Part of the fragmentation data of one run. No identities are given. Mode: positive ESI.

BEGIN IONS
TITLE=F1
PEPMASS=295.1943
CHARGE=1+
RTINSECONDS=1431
207.057 460
217.110 125
235.124 174
239.131 45
249.279 42
253.234 57
259.269 58
263.197 53
266.118 43
267.072 74
277.218 999
278.196 86
286.191 54
END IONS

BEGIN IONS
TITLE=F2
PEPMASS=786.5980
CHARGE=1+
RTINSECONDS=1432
184.002 999
568.338 83
727.626 157
768.447 75
769.422 78
END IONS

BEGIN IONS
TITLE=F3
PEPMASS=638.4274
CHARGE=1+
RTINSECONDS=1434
91.028 67
93.000 56
106.883 64
182.968 56
184.073 145
218.969 58
284.185 289
286.943 61
311.294 304
338.382 75
349.338 64
380.314 116
462.094 61
464.403 67
526.182 157
527.183 322
582.243 160
583.247 999
END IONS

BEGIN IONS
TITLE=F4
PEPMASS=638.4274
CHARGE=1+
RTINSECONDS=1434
284.213 75
311.247 147
527.261 41
579.408 41
582.341 156
583.309 999
621.443 77
END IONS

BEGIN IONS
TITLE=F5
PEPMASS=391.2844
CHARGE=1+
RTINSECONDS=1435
153.090 52
166.954 68
195.198 819
231.218 310
270.910 88
279.168 167
285.349 346
291.213 165
301.258 74
331.172 291
335.211 74
346.345 168
348.257 245
349.308 87
373.392 999
375.156 179
378.981 147
391.283 794
END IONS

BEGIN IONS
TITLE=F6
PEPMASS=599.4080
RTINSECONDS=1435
219.174 868
220.177 999
221.180 352
343.149 65
344.153 66
475.374 56
END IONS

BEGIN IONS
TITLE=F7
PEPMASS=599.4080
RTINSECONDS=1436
219.091 296
220.148 740
221.158 225
227.157 89
286.132 87
313.231 77
343.167 135
344.105 79
405.325 67
475.406 999
476.387 130
525.396 116
540.377 69
543.388 253
557.226 133
562.405 97
581.336 455
582.385 676
END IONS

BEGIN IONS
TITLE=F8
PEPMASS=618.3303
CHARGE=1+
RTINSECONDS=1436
160.938 242
261.091 239
279.184 456
306.030 312
423.396 445
495.448 306
516.427 232
543.776 999
558.359 279
563.337 817
573.696 208
575.161 293
575.843 455
584.892 417
586.455 204
600.512 549
601.377 589
616.175 250
END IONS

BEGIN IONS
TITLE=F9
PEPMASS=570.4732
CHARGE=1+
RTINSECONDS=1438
215.127 906
311.294 999
570.472 537
END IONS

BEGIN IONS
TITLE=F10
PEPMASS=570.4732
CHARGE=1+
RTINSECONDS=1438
215.087 465
311.282 999
END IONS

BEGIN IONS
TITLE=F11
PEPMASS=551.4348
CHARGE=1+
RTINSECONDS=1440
295.165 999
END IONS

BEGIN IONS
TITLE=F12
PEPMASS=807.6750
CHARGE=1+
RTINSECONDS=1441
184.072 96
283.213 51
411.158 61
529.446 104
533.347 59
551.187 138
624.417 175
650.691 58
675.164 93
709.575 118
710.259 75
747.846 151
748.635 999
749.529 127
765.082 59
771.720 87
789.596 514
790.584 147
END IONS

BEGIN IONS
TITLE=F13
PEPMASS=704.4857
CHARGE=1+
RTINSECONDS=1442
184.028 517
292.324 36
326.293 30
391.255 29
472.519 28
524.670 40
592.018 38
600.861 26
620.372 30
629.434 34
630.652 85
641.340 26
644.389 44
681.307 51
683.538 31
686.500 122
687.708 63
704.487 999
END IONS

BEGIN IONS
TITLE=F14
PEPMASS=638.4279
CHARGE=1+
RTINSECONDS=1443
184.073 111
337.024 75
350.298 41
354.192 89
387.401 40
393.084 58
394.090 88
525.181 92
526.181 375
581.238 85
582.243 999
582.338 53
END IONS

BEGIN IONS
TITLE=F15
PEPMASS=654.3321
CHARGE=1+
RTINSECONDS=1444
184.074 69
184.963 150
198.978 88
201.977 304
212.994 118
214.984 281
227.010 167
241.027 136
255.041 111
269.057 86
283.071 64
283.263 961
284.267 311
296.222 999
297.225 297
301.211 258
341.151 555
399.206 159
END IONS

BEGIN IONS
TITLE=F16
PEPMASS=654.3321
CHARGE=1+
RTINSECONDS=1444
283.260 867
284.329 53
296.094 999
371.316 206
397.304 106
398.312 260
423.470 58
554.908 71
555.621 46
594.367 50
596.461 372
605.684 41
635.587 59
636.335 177
END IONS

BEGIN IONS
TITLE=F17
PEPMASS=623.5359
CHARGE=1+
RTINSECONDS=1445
283.246 463
284.300 653
296.208 999
297.217 268
326.021 59
342.174 62
436.318 69
438.527 62
518.199 112
525.456 49
536.221 55
564.436 95
567.344 185
577.617 76
578.357 59
596.372 76
607.609 72
618.892 85
END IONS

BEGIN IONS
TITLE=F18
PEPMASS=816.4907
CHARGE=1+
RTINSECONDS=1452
183.976 265
560.209 89
631.619 98
633.555 45
757.526 999
758.411 71
798.564 180
END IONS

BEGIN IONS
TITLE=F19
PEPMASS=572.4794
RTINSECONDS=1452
187.133 29
215.128 491
216.131 355
217.133 116
311.294 353
312.298 492
313.301 246
572.479 999
END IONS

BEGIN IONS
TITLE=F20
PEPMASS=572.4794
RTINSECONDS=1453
215.050 485
216.055 326
217.080 92
311.268 714
312.245 999
313.253 368
572.481 443
END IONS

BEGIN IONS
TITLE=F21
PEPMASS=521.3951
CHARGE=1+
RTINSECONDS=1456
109.101 46
117.070 96
133.086 50
164.919 68
184.073 59
221.993 100
222.976 192
223.977 138
247.972 49
264.020 55
264.267 177
265.019 999
265.272 201
310.281 121
431.045 99
460.193 58
461.206 133
462.207 188
END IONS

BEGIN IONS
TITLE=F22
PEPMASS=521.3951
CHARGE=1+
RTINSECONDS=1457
264.956 220
295.202 43
389.273 48
416.999 110
436.174 85
459.303 48
461.193 999
462.270 535
463.345 112
465.338 44
477.220 77
489.176 56
503.349 555
504.429 299
505.411 75
END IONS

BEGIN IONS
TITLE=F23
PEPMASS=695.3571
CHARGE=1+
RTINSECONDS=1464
146.983 151
184.073 999
185.076 278
211.094 251
212.094 134
286.966 135
309.276 175
346.987 145
437.214 264
438.219 484
450.059 134
505.345 284
506.353 855
507.356 223
608.577 154
616.095 134
633.590 153
678.377 156
END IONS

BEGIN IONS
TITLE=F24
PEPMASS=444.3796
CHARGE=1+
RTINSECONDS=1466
233.204 278
256.781 178
286.169 199
310.344 175
311.340 335
322.976 225
325.224 199
327.317 168
370.163 196
372.309 182
386.441 181
408.190 220
409.290 291
421.863 159
426.289 586
427.231 498
427.846 155
444.382 999
END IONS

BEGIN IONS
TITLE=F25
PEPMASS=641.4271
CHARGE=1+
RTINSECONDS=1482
284.347 490
442.194 311
482.376 316
517.612 581
529.326 505
543.324 372
555.579 446
556.393 592
557.229 373
561.241 452
567.431 654
578.325 482
581.281 520
583.069 561
597.118 999
597.797 410
619.551 586
623.106 753
END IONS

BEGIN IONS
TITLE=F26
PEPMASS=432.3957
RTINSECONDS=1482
311.294 207
312.298 490
313.301 999
432.395 273
END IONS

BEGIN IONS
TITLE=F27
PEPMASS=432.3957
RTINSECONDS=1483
311.288 200
312.272 483
313.280 999
318.928 49
320.895 289
322.894 207
415.256 48
END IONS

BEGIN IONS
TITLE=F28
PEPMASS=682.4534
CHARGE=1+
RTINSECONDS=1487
181.108 292
183.959 393
341.256 304
362.295 232
536.378 564
538.825 261
584.687 457
597.014 267
600.338 292
626.322 999
627.298 282
629.651 438
637.430 838
646.138 645
655.328 575
663.975 579
664.747 668
665.477 484
END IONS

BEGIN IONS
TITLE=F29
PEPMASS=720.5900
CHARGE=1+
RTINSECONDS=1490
184.020 999
378.010 44
464.240 43
530.313 97
532.404 72
533.400 43
537.709 46
595.403 54
649.305 58
659.917 55
660.884 57
664.632 43
676.660 67
677.741 65
684.378 85
702.551 231
703.539 77
END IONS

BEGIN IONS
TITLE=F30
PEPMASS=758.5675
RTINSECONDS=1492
183.964 999
281.091 195
429.102 125
503.098 262
504.156 44
699.399 98
740.509 116
741.427 44
END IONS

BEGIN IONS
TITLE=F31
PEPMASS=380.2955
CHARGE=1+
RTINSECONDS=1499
268.205 999
314.280 54
320.036 70
321.393 68
322.349 44
324.185 818
362.286 106
END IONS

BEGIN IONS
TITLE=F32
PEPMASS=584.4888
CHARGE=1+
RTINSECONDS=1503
229.085 581
311.272 999
566.407 46
567.434 98
END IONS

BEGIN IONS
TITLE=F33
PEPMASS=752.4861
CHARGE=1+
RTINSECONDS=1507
184.007 999
496.347 47
534.247 73
637.448 89
653.589 82
654.569 77
667.273 74
692.348 104
693.402 60
709.228 85
716.575 47
733.923 68
735.531 71
END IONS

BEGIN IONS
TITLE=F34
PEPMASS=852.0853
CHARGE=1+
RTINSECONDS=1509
645.375 124
666.654 86
667.621 122
669.476 77
716.493 68
749.464 76
750.763 74
753.661 227
754.779 65
764.645 197
791.519 138
792.642 206
793.770 486
794.392 88
824.531 63
833.979 295
835.104 999
835.972 133
END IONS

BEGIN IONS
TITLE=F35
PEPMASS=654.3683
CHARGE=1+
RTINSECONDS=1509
98.877 334
238.042 296
256.232 303
298.117 286
509.981 271
534.092 310
584.933 337
625.317 363
637.303 999
650.963 338
END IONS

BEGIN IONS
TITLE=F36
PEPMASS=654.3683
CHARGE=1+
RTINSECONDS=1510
569.232 41
598.349 306
627.222 61
636.510 102
637.411 999
END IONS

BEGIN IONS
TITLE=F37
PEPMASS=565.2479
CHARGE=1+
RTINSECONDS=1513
215.034 62
241.100 64
271.162 139
279.018 86
335.116 258
453.171 128
509.145 999
546.558 52
547.426 60
548.552 84
END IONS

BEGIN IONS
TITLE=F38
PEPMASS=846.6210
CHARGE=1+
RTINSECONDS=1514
564.307 72
643.353 40
660.932 52
661.689 999
663.528 55
679.808 44
691.182 45
748.605 81
757.220 43
759.647 52
761.444 109
762.153 63
786.318 49
787.664 57
828.431 211
829.433 94
END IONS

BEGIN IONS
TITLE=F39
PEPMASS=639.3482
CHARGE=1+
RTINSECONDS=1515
165.031 253
298.129 108
311.294 91
337.023 108
338.028 122
339.030 77
353.187 424
354.191 803
355.193 605
393.085 234
394.089 398
395.092 331
526.231 117
527.170 183
527.235 219
582.291 218
583.220 289
583.295 999
END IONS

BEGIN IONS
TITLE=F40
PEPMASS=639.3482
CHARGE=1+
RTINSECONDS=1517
283.297 43
311.303 56
353.208 59
354.279 47
355.229 64
395.230 78
527.188 50
581.409 49
582.330 231
583.309 999
621.462 43
END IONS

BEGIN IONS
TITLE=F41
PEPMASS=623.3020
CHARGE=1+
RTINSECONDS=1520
165.180 495
315.348 463
367.172 446
415.208 271
449.165 601
477.416 524
481.833 787
492.879 245
501.068 376
534.956 682
551.358 256
573.819 426
579.123 999
581.153 421
602.057 342
604.682 436
605.296 516
621.411 271
END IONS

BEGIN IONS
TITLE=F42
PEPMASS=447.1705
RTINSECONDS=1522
141.157 41
215.158 60
223.041 56
259.018 78
279.123 99
289.108 102
307.307 40
335.062 315
343.145 46
369.199 42
387.198 46
391.105 999
429.413 130
431.110 800
END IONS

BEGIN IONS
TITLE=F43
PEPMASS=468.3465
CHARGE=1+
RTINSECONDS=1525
314.324 115
409.133 40
413.117 57
425.244 94
449.452 82
450.364 999
451.344 142
END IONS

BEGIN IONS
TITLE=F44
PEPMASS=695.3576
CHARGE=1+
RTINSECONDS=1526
184.019 161
280.873 110
285.183 96
295.307 147
417.078 107
437.306 113
501.525 134
555.512 93
576.444 146
597.373 111
634.312 183
635.544 105
637.412 999
652.346 221
659.204 164
676.579 99
677.321 147
686.423 233
END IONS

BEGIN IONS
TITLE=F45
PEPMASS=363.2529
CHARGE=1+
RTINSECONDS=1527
148.984 401
247.055 999
265.091 95
275.269 51
287.329 62
303.128 172
307.166 213
317.186 89
319.234 81
321.253 69
344.732 96
345.346 564
346.286 80
END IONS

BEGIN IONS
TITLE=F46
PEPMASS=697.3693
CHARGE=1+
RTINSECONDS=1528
309.245 52
311.213 111
327.329 54
384.206 53
497.528 65
577.647 139
599.546 275
635.372 67
637.425 999
638.606 134
639.594 48
641.319 218
653.539 65
671.022 74
678.856 63
679.519 129
680.536 69
687.554 71
END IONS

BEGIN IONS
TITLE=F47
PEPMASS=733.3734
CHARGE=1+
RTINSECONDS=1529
184.034 999
672.768 58
714.402 47
715.664 128
END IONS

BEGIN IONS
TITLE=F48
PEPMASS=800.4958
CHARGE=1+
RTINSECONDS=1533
183.967 485
532.278 52
593.694 184
615.507 47
617.488 102
659.417 59
660.320 111
702.707 54
713.765 59
715.353 109
739.311 42
740.538 97
741.459 999
742.423 68
744.629 44
757.605 90
782.514 205
783.767 66
END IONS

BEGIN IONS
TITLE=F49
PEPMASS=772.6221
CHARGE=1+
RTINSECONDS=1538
183.984 999
669.303 53
713.514 229
729.710 63
754.474 59
755.467 54
END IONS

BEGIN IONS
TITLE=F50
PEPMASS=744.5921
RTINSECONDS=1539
183.983 463
461.241 51
488.111 55
489.111 52
504.513 125
538.617 61
611.822 57
659.356 999
660.318 56
669.311 61
684.647 338
685.682 69
686.745 54
689.275 56
700.497 76
726.372 153
727.342 72
730.558 54
END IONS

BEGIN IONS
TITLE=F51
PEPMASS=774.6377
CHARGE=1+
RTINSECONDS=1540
183.955 999
633.487 55
671.232 53
715.486 193
728.953 42
731.597 132
756.475 69
END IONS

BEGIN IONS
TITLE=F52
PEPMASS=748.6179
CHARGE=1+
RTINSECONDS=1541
184.071 999
185.046 118
360.957 67
507.121 54
592.051 75
612.914 92
629.439 70
646.811 61
664.099 106
668.395 97
688.065 100
689.022 134
701.425 75
704.693 94
705.426 56
712.400 67
713.052 81
730.510 350
END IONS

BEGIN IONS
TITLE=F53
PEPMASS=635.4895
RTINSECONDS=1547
233.172 50
337.221 167
367.329 76
405.302 41
414.775 53
550.677 67
561.132 43
569.291 68
575.295 136
617.243 139
618.341 340
626.994 999
END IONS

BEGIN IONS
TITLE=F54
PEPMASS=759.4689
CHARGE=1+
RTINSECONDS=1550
184.007 323
217.174 109
219.126 231
468.229 271
524.275 999
574.162 54
629.695 148
630.323 579
686.313 166
741.498 49
742.440 112
END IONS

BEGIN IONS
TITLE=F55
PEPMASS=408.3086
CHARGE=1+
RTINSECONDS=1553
221.135 989
249.310 575
250.204 901
251.247 245
256.134 235
266.298 418
294.258 226
321.069 261
323.147 367
343.270 175
347.299 667
348.406 183
362.328 528
364.292 190
379.331 234
389.685 187
390.454 999
391.256 920
END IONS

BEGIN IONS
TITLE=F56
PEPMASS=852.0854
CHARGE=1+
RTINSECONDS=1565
184.143 80
567.544 157
633.357 100
645.395 73
667.637 224
668.537 92
685.716 70
753.482 132
754.729 180
764.605 250
765.750 135
766.439 108
767.287 117
792.729 522
793.685 800
807.445 83
833.941 318
835.091 999
END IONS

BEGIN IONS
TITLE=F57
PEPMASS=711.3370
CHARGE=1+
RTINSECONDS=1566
93.108 55
96.934 56
105.012 62
135.081 77
146.982 82
181.027 73
184.073 773
203.896 52
219.175 114
257.993 58
311.059 51
369.183 999
447.168 240
592.381 57
621.301 80
646.942 64
END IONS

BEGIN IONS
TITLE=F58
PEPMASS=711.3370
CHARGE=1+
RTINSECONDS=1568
311.278 357
353.192 246
536.523 306
543.465 237
550.627 329
564.616 363
565.599 259
582.855 326
587.628 357
591.192 325
613.772 519
626.280 357
651.552 999
652.788 890
666.861 266
679.474 297
692.412 471
693.833 599
END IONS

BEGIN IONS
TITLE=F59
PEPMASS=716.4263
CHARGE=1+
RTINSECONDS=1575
179.074 53
189.167 46
191.087 50
207.058 449
410.085 999
508.401 125
509.162 49
510.215 73
547.656 119
548.288 409
596.402 41
604.330 167
656.672 41
657.477 41
660.469 362
698.451 56
END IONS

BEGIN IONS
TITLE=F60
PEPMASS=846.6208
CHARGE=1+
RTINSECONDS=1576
562.304 68
639.480 47
661.733 999
679.531 48
694.639 44
705.711 43
715.508 43
759.590 112
778.034 46
785.736 52
786.592 46
787.721 112
788.904 75
790.536 75
803.216 45
810.407 73
828.692 239
829.656 107
END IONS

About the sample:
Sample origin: Homo sapiens
Instrument: LTQ Orbitrap Velos
Material: cultured lung cells, lipid extract
Strain: Calu-3
Method: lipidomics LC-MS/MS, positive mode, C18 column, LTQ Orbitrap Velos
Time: 0 h
Treatment: mock infection
Extract: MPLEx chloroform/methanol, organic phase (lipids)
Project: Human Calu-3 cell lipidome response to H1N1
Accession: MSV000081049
